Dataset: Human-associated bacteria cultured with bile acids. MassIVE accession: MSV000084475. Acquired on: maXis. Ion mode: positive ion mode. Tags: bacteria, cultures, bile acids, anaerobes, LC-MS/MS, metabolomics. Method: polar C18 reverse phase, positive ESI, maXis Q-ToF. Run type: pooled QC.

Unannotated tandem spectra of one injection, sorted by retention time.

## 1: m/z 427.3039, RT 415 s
1. (427.300 999)
2. (90.977 711)
3. (158.963 571)
4. (226.950 213)
5. (189.021 87)
6. (177.162 76)
7. (425.357 76)
8. (263.095 73)
9. (184.883 65)
10. (181.049 64)
11. (191.024 58)
12. (256.959 56)
13. (95.085 55)
14. (185.895 55)
15. (242.843 49)
16. (400.885 47)
17. (159.962 46)
18. (137.130 44)
19. (241.842 32)
20. (382.306 30)

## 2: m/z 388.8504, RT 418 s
1. (184.889 999)
2. (185.890 231)
3. (331.222 136)
4. (261.059 128)
5. (252.880 125)
6. (251.053 120)
7. (387.199 117)
8. (171.013 109)
9. (182.891 103)
10. (171.064 95)
11. (285.002 93)
12. (386.332 82)
13. (387.297 68)
14. (167.033 63)
15. (224.880 54)
16. (372.140 54)

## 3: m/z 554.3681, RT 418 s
1. (554.371 999)
2. (226.952 477)
3. (551.631 185)
4. (200.954 153)
5. (158.967 151)
6. (184.889 135)
7. (465.291 110)
8. (550.653 106)
9. (311.287 104)
10. (132.983 92)
11. (312.979 90)
12. (552.650 84)
13. (216.921 80)
14. (352.796 77)
15. (498.339 75)
16. (175.036 73)
17. (261.166 73)
18. (416.278 73)
19. (289.162 71)
20. (218.913 65)
21. (372.928 65)
22. (80.945 61)

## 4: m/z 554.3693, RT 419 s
1. (554.373 999)
2. (551.632 580)
3. (216.925 375)
4. (226.952 375)
5. (158.963 274)
6. (352.809 188)
7. (352.889 173)
8. (283.263 167)
9. (384.354 139)
10. (90.975 133)
11. (156.982 133)
12. (552.550 133)
13. (238.932 124)
14. (279.093 118)
15. (389.265 113)
16. (265.152 107)
17. (429.248 104)
18. (552.634 104)
19. (551.997 98)
20. (183.081 95)
21. (551.592 95)
22. (148.931 92)

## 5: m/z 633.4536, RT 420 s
1. (226.952 999)
2. (633.453 740)
3. (158.965 567)
4. (90.977 307)
5. (294.871 298)
6. (200.951 92)
7. (324.912 81)
8. (226.888 75)
9. (578.187 61)
10. (362.855 60)
11. (630.410 59)
12. (216.922 55)
13. (320.822 54)
14. (340.056 54)
15. (492.188 54)
16. (124.047 53)
17. (161.019 49)
18. (320.874 49)
19. (631.455 49)
20. (362.920 48)
21. (252.879 46)
22. (447.286 46)

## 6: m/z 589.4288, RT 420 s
1. (589.424 999)
2. (184.888 272)
3. (320.863 204)
4. (252.880 176)
5. (284.813 86)
6. (218.914 85)
7. (226.952 77)
8. (468.146 72)
9. (407.065 64)
10. (90.978 62)
11. (120.986 57)
12. (83.085 55)
13. (297.110 54)
14. (321.861 54)
15. (250.182 51)
16. (336.924 51)
17. (453.262 51)
18. (203.905 48)
19. (315.191 48)
20. (354.971 48)
21. (411.363 48)
22. (477.200 48)

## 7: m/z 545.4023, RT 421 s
1. (545.402 999)
2. (184.888 119)
3. (294.866 83)
4. (192.130 75)
5. (343.220 74)
6. (543.339 61)
7. (226.879 57)
8. (408.343 57)
9. (227.879 56)
10. (252.874 55)
11. (364.823 55)
12. (362.850 53)
13. (83.060 49)
14. (414.867 49)
15. (523.345 48)
16. (128.954 47)
17. (352.806 46)
18. (320.861 45)
19. (174.956 44)
20. (246.881 41)
21. (200.951 40)
22. (226.956 40)

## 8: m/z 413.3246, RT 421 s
1. (413.321 999)
2. (372.171 127)
3. (135.076 115)
4. (90.978 82)
5. (202.897 68)
6. (210.886 67)
7. (233.135 65)
8. (147.004 62)
9. (343.139 58)
10. (184.890 55)
11. (371.168 55)
12. (107.964 48)
13. (384.926 34)

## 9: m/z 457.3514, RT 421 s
1. (457.349 999)
2. (184.889 188)
3. (455.328 87)
4. (455.281 75)
5. (252.874 69)
6. (158.964 58)
7. (253.874 58)
8. (124.024 50)
9. (455.244 43)
10. (98.103 41)
11. (186.988 40)
12. (207.924 37)
13. (346.788 36)
14. (120.990 34)
15. (417.212 34)
16. (435.217 34)
17. (254.910 33)
18. (322.861 33)
19. (122.949 31)
20. (163.027 28)
21. (185.886 27)

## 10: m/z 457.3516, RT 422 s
1. (457.352 999)
2. (184.889 324)
3. (455.336 102)
4. (253.894 42)
5. (175.147 38)
6. (320.857 38)
7. (329.206 37)
8. (366.302 34)
9. (455.255 34)
10. (210.886 33)
11. (331.176 30)
12. (80.946 30)
13. (393.206 29)
14. (185.896 28)
15. (252.880 26)
16. (387.312 26)
17. (346.796 25)
18. (146.916 24)
19. (243.931 21)
20. (255.888 21)
21. (201.135 20)
22. (396.487 17)
